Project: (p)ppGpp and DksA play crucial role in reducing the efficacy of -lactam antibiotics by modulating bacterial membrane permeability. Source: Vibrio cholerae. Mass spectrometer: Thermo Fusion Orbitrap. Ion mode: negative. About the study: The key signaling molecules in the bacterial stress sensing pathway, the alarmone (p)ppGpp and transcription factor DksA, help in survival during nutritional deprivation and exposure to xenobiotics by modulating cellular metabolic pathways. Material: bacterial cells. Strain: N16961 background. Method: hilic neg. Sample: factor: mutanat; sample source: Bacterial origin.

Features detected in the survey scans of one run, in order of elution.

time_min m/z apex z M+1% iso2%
5.04 108.021 7.4e3 - - -
5.04 658.527 5.7e3 - - -
5.04 147.066 4.6e3 - - -
5.07 216.099 6.1e3 - - -
5.07 974.132 5.8e3 - - -
5.07 103.040 4.3e3 - - -
5.10 480.562 3.0e4 - - -
5.10 484.557 2.4e4 - - -
5.10 173.057 2.4e4 - - -
5.10 186.828 1.9e4 - - -
5.10 185.057 1.9e4 - - -
5.10 127.040 1.9e4 - - -
5.10 320.717 1.6e4 - - -
5.10 171.030 1.2e4 - - -
5.10 302.746 9.6e3 - - -
5.10 708.352 8.7e3 - - -
5.10 170.024 8.5e3 - - -
5.10 634.419 8.3e3 - - -
5.10 420.251 7.3e3 - - -
5.10 223.029 6.9e3 - - -
5.10 713.457 6.2e3 - - -
5.10 92.025 6.2e3 - - -
5.10 155.046 6.0e3 - - -
5.10 115.921 5.6e3 - - -
5.10 194.906 5.5e3 - - -
5.13 406.630 3.8e4 - - -
5.13 119.947 2.8e4 - - -
5.13 374.245 2.5e4 1 22 -
5.13 390.655 2.3e4 - - -
5.13 392.653 2.2e4 - - -
5.13 340.072 1.7e4 - - -
5.13 540.518 1.7e4 - - -
5.13 358.199 1.6e4 - - -
5.13 554.495 1.5e4 - - -
5.13 542.515 1.5e4 - - -
5.13 388.658 1.3e4 - - -
5.13 246.098 1.1e4 - - -
5.13 486.554 1.1e4 - - -
5.13 185.046 9.9e3 - - -
5.13 672.410 9.5e3 - - -
5.13 489.661 8.8e3 - - -
5.13 990.106 8.7e3 - - -
5.13 251.044 8.5e3 - - -
5.13 325.116 7.8e3 - - -
5.13 435.270 6.5e3 - - -
5.13 697.483 6.2e3 - - -
5.13 278.862 5.9e3 - - -
5.13 448.614 5.8e3 - - -
5.13 491.659 5.3e3 - - -
5.13 711.459 5.2e3 - - -
5.13 270.216 5.2e3 - - -
5.13 265.866 5.1e3 - - -
5.13 246.785 4.4e3 - - -
5.16 482.560 3.7e4 - - -
5.16 556.492 2.2e4 - - -
5.16 558.489 1.9e4 - - -
5.16 468.583 1.7e4 - - -
5.16 616.448 1.4e4 - - -
5.16 262.759 1.4e4 - - -
5.16 159.066 1.3e4 - - -
5.16 560.487 1.3e4 - - -
5.16 524.544 1.0e4 - - -
5.16 189.861 8.7e3 - - -
5.16 618.445 8.5e3 - - -
5.16 289.000 8.4e3 - - -
5.16 169.834 8.1e3 - - -
5.16 628.428 7.6e3 - - -
5.16 253.827 7.4e3 - - -
5.16 598.478 7.3e3 - - -
5.16 487.664 7.2e3 - - -
5.16 450.611 7.2e3 - - -
5.16 764.313 6.5e3 - - -
5.16 522.548 6.5e3 - - -
5.16 766.310 6.4e3 - - -
5.16 699.480 5.2e3 - - -
5.16 396.648 4.7e3 - - -
5.19 614.451 1.2e4 - - -
5.19 704.357 1.2e4 - - -
5.19 167.021 1.0e4 - - -
5.19 612.454 9.4e3 - - -
5.19 397.380 9.1e3 - - -
5.19 157.863 8.2e3 - - -
5.19 211.001 7.6e3 - - -
5.19 984.114 6.3e3 - - -
5.19 376.679 5.7e3 - - -
5.19 748.340 5.4e3 - - -
5.19 227.165 5.1e3 - - -
5.22 173.009 4.8e4 - - -
5.22 408.627 3.7e4 - - -
5.22 129.019 3.0e4 - - -
5.22 267.074 2.5e4 - - -
5.22 160.843 2.3e4 - - -
5.22 464.588 1.8e4 - - -
5.22 216.051 1.7e4 - - -
5.22 96.922 1.7e4 - - -
5.22 688.384 1.7e4 - - -
5.22 538.521 1.5e4 - - -
5.22 159.030 1.5e4 - - -
5.22 135.031 1.1e4 - - -
5.22 210.932 1.0e4 - - -
5.22 298.752 9.7e3 - - -
5.22 111.009 9.5e3 - - -
5.22 185.022 9.2e3 - - -
5.22 637.527 8.1e3 - - -
5.22 552.498 7.7e3 - - -
5.22 762.316 7.7e3 - - -
5.22 702.360 7.2e3 - - -
5.22 526.541 6.8e3 - - -
5.22 470.580 6.7e3 - - -
5.22 176.843 6.7e3 - - -
5.22 156.866 6.4e3 - - -
5.22 155.010 6.0e3 - - -
5.22 970.137 5.9e3 - - -
5.22 452.609 5.4e3 - - -
5.25 259.816 3.7e4 - - -
5.25 174.839 1.4e4 - - -
5.25 261.893 1.3e4 - - -
5.25 630.425 1.3e4 - - -
5.25 632.422 1.2e4 - - -
5.25 369.349 1.1e4 - - -
5.25 202.960 1.1e4 - - -
5.25 121.944 9.8e3 - - -
5.25 986.111 9.5e3 - - -
5.25 213.880 8.9e3 - - -
5.25 221.843 8.8e3 - - -
5.25 674.407 8.4e3 - - -
5.25 258.819 8.0e3 - - -
5.25 188.972 6.4e3 - - -
5.25 154.934 5.8e3 - - -
5.25 178.943 5.7e3 - - -
5.25 968.140 4.6e3 - - -
5.28 155.866 4.4e4 - - -
5.28 227.140 3.8e4 - - -
5.28 158.847 2.8e4 - - -
5.28 172.842 1.4e4 - - -
5.28 219.845 1.3e4 - - -
5.28 179.842 1.0e4 - - -
5.28 263.890 1.0e4 - - -
5.28 988.108 8.0e3 - - -
5.28 187.861 7.6e3 - - -
5.28 191.056 6.1e3 - - -
5.28 374.681 5.5e3 - - -
5.28 299.866 5.2e3 - - -
5.28 292.838 4.7e3 - - -
5.31 247.041 4.0e4 - - -
5.31 513.150 3.6e4 - - -
5.31 339.200 3.2e4 - - -
5.31 208.935 2.8e4 - - -
5.31 110.900 2.5e4 - - -
5.31 150.042 2.2e4 - - -
5.31 410.624 2.1e4 - - -
5.31 217.119 2.0e4 - - -
5.31 209.067 2.0e4 - - -
5.31 258.146 1.7e4 - - -
5.31 146.867 1.3e4 - - -
5.31 515.146 1.3e4 - - -
5.31 177.845 1.1e4 - - -
5.31 544.513 8.0e3 - - -
5.31 154.869 8.0e3 - - -
5.31 686.386 7.8e3 - - -
5.31 147.030 7.1e3 - - -
5.31 600.475 6.5e3 - - -
5.31 256.822 6.5e3 - - -
5.31 972.134 6.3e3 - - -
5.31 152.937 6.2e3 - - -
5.31 473.218 5.8e3 - - -
5.31 348.925 5.8e3 - - -
5.31 136.893 5.6e3 - - -
5.31 163.076 5.1e3 - - -
5.31 300.869 5.1e3 - - -
5.31 170.833 4.5e3 - - -
5.34 159.845 5.3e4 - - -
5.34 161.842 5.2e4 - - -
5.34 166.836 4.9e4 - - -
5.34 134.866 4.4e4 - - -
5.34 112.896 3.7e4 - - -
5.34 130.889 2.9e4 - - -
5.34 128.892 2.8e4 - - -
5.34 136.863 2.7e4 - - -
5.34 466.585 2.7e4 - - -
5.34 163.839 2.0e4 - - -
5.34 284.162 1.7e4 - - -
5.34 144.870 1.4e4 - - -
5.34 394.650 1.3e4 - - -
5.34 187.109 1.1e4 - - -
5.34 311.024 1.0e4 - - -
5.34 221.971 9.0e3 - - -
5.34 294.732 8.8e3 - - -
5.34 412.622 8.7e3 - - -
5.34 402.117 8.5e3 - - -
5.34 170.911 8.2e3 - - -
5.34 462.593 7.5e3 - - -
5.34 309.859 7.3e3 - - -
5.34 173.093 7.0e3 - - -
5.34 694.375 6.7e3 - - -
5.34 178.843 6.4e3 - - -
5.34 502.657 5.8e3 - - -
5.34 176.981 5.3e3 - - -
5.34 596.483 5.1e3 - - -
5.37 181.072 4.7e4 - - -
5.37 187.010 1.3e4 - - -
5.37 412.708 6.3e3 - - -
5.37 205.065 5.4e3 - - -
5.37 520.555 5.4e3 - - -
5.40 290.841 5.8e3 - - -
5.40 211.134 5.1e3 - - -
5.40 387.276 4.6e3 - - -
5.43 282.809 8.0e3 - - -
5.43 316.728 7.9e3 - - -
5.43 121.039 5.0e3 - - -
5.46 146.082 2.1e4 - - -
5.46 382.886 5.8e3 - - -
5.49 237.092 5.3e4 - - -
5.49 318.976 2.2e4 - - -
5.49 136.863 1.3e4 - - -
5.49 394.906 9.7e3 - - -
5.49 468.838 9.0e3 - - -
5.49 140.986 9.0e3 - - -
5.49 392.908 8.6e3 - - -
5.49 112.040 5.2e3 - - -
5.52 509.663 4.1e4 2 57 -
5.52 522.671 3.5e4 2 35 -
5.52 196.073 1.5e4 - - -
5.52 214.049 1.5e4 - - -
5.52 143.035 1.4e4 - - -
5.52 242.052 1.1e4 - - -
5.52 143.978 1.1e4 - - -
5.52 320.973 9.2e3 - - -
5.52 486.642 8.5e3 - - -
5.52 190.004 8.4e3 - - -
5.52 314.885 7.0e3 - - -
5.52 225.062 7.0e3 - - -
5.52 123.009 6.2e3 - - -
5.52 343.020 5.5e3 - - -
5.52 151.061 4.7e3 - - -
5.52 370.692 4.7e3 - - -
5.52 380.889 4.6e3 - - -
5.55 256.903 3.6e4 - - -
5.55 330.836 1.6e4 - - -
5.55 253.999 1.5e4 - - -
5.55 332.833 1.5e4 - - -
5.55 258.900 1.4e4 - - -
5.55 240.929 1.2e4 - - -
5.55 404.768 8.6e3 - - -
5.55 163.040 8.6e3 - - -
5.55 239.077 7.9e3 - - -
5.55 244.130 7.3e3 - - -
5.55 390.791 7.0e3 - - -
5.55 200.033 6.1e3 - - -
5.55 485.634 5.7e3 - - -
5.55 360.823 5.4e3 - - -
5.55 538.657 5.2e3 - - -
5.55 300.965 5.1e3 - - -
5.55 375.249 5.0e3 - - -
5.55 454.700 4.3e3 - - -
5.58 924.487 3.1e4 2 103 -
5.58 227.937 2.9e4 - - -
5.58 182.970 2.0e4 - - -
5.58 161.045 1.7e4 - - -
5.58 213.125 1.3e4 - - -
5.58 143.915 1.3e4 - - -
5.58 218.947 1.1e4 - - -
5.58 406.765 1.1e4 - - -
5.58 494.640 1.1e4 2 55 -
5.58 278.044 9.2e3 - - -
5.58 314.862 8.8e3 - - -
5.58 338.929 5.9e3 - - -
5.58 328.901 5.5e3 - - -
5.58 187.989 5.1e3 - - -
5.58 90.028 4.8e3 - - -
5.61 344.183 1.8e4 - - -
5.61 215.104 1.6e4 - - -
5.61 218.006 1.5e4 - - -
5.61 686.142 6.4e3 - - -
5.61 99.045 6.2e3 - - -
5.61 212.934 4.5e3 - - -
5.64 244.083 3.3e4 - - -
5.64 203.104 2.2e4 - - -
5.64 372.690 7.3e3 - - -
5.64 256.156 7.2e3 - - -
5.64 85.004 6.3e3 - - -
5.64 158.127 5.6e3 - - -
5.64 542.771 4.8e3 - - -
5.64 526.636 4.5e3 - - -
5.66 212.033 1.2e4 - - -
5.66 280.812 7.4e3 - - -
5.66 480.624 7.2e3 - - -
5.66 151.040 6.3e3 - - -
5.66 159.992 6.1e3 - - -
5.66 320.804 5.9e3 - - -
5.66 472.607 5.8e3 - - -
5.66 267.197 5.7e3 - - -
5.66 128.004 4.9e3 - - -
5.66 216.908 4.2e3 - - -
5.69 202.987 5.3e4 - - -
5.69 201.026 5.1e4 1 14 -
5.69 185.046 1.5e4 - - -
5.69 314.731 1.5e4 - - -
5.69 125.035 1.2e4 - - -
5.69 141.056 1.2e4 - - -
5.69 391.021 9.6e3 - - -
5.69 240.798 9.5e3 - - -
5.69 97.066 8.3e3 - - -
5.69 336.778 8.2e3 - - -
5.69 169.877 6.7e3 - - -
5.69 136.040 6.4e3 - - -
5.69 296.760 6.4e3 - - -
5.69 155.071 6.2e3 - - -
5.69 448.620 6.2e3 - - -
5.69 272.875 5.3e3 - - -
5.69 242.795 4.4e3 - - -
5.72 257.819 4.0e4 - - -
5.72 161.842 2.8e4 - - -
5.72 192.959 2.4e4 - - -
5.72 261.055 2.2e4 - - -
5.72 168.914 1.3e4 - - -
5.72 298.757 9.9e3 - - -
5.72 388.664 9.5e3 - - -
5.72 173.093 9.4e3 - - -
5.72 690.381 8.3e3 - - -
5.72 706.354 7.9e3 - - -
5.72 194.956 7.5e3 - - -
5.72 394.650 7.2e3 - - -
5.72 386.666 7.0e3 - - -
5.72 396.677 6.9e3 - - -
5.72 374.687 6.9e3 - - -
5.72 220.996 6.0e3 - - -
5.72 446.622 5.9e3 - - -
5.72 119.025 4.7e3 - - -
5.75 158.847 4.8e4 - - -
5.75 255.822 4.3e4 - - -
5.75 236.971 2.4e4 - - -
5.75 231.979 2.4e4 - - -
5.75 221.852 2.1e4 - - -
5.75 136.863 1.9e4 - - -
5.75 166.833 1.8e4 - - -
5.75 218.960 1.3e4 - - -
5.75 219.855 1.2e4 - - -
5.75 312.734 1.2e4 - - -
5.75 431.587 1.1e4 - - -
5.75 203.799 9.4e3 - - -
5.75 210.931 8.6e3 - - -
5.75 470.609 7.4e3 - - -
5.75 390.661 7.2e3 - - -
5.75 208.931 7.0e3 - - -
5.75 300.754 4.8e3 - - -
5.78 116.972 4.3e4 - - -
5.78 144.973 2.8e4 - - -
5.78 118.969 1.6e4 - - -
5.78 254.968 1.1e4 - - -
5.78 338.775 1.0e4 - - -
5.78 238.801 9.7e3 - - -
5.78 203.023 7.8e3 - - -
5.78 270.216 7.1e3 - - -
5.78 275.054 6.6e3 - - -
5.78 238.994 6.6e3 - - -
5.78 304.856 6.4e3 - - -
5.78 271.228 5.7e3 - - -
5.78 176.843 5.5e3 - - -
5.78 352.945 5.2e3 - - -
5.78 304.773 5.0e3 - - -
5.81 71.014 4.1e4 - - -
5.81 134.943 3.0e4 - - -
5.81 256.903 2.2e4 - - -
5.81 188.936 1.5e4 - - -
5.81 165.041 1.2e4 - - -
5.81 346.789 1.1e4 - - -
5.81 102.056 8.7e3 - - -
5.81 314.980 7.9e3 - - -
5.81 362.820 7.8e3 - - -
5.81 227.033 7.5e3 - - -
5.81 134.926 7.3e3 - - -
5.81 240.952 6.4e3 - - -
5.81 328.817 5.9e3 - - -
5.81 143.991 5.2e3 - - -
5.81 346.928 4.9e3 - - -
5.84 417.572 4.6e4 - - -
5.84 450.706 1.0e4 - - -
5.84 380.768 8.4e3 - - -
5.84 241.181 6.7e3 - - -
5.84 338.817 6.3e3 - - -
5.84 510.661 6.3e3 - - -
5.87 228.908 4.8e4 - - -
5.87 190.952 4.7e4 - - -
5.87 252.952 3.7e4 - - -
5.87 302.841 2.7e4 - - -
5.87 174.978 2.2e4 - - -
5.87 304.838 2.0e4 - - -
5.87 230.905 1.7e4 - - -
5.87 378.770 1.6e4 - - -
5.87 326.885 1.5e4 - - -
5.87 286.867 1.5e4 - - -
5.87 212.934 1.4e4 - - -
5.87 376.773 1.3e4 - - -
5.87 439.585 1.1e4 - - -
5.87 238.937 1.0e4 - - -
5.87 218.067 1.0e4 - - -
5.87 350.930 1.0e4 - - -
5.87 236.978 9.8e3 - - -
5.87 328.883 9.8e3 - - -
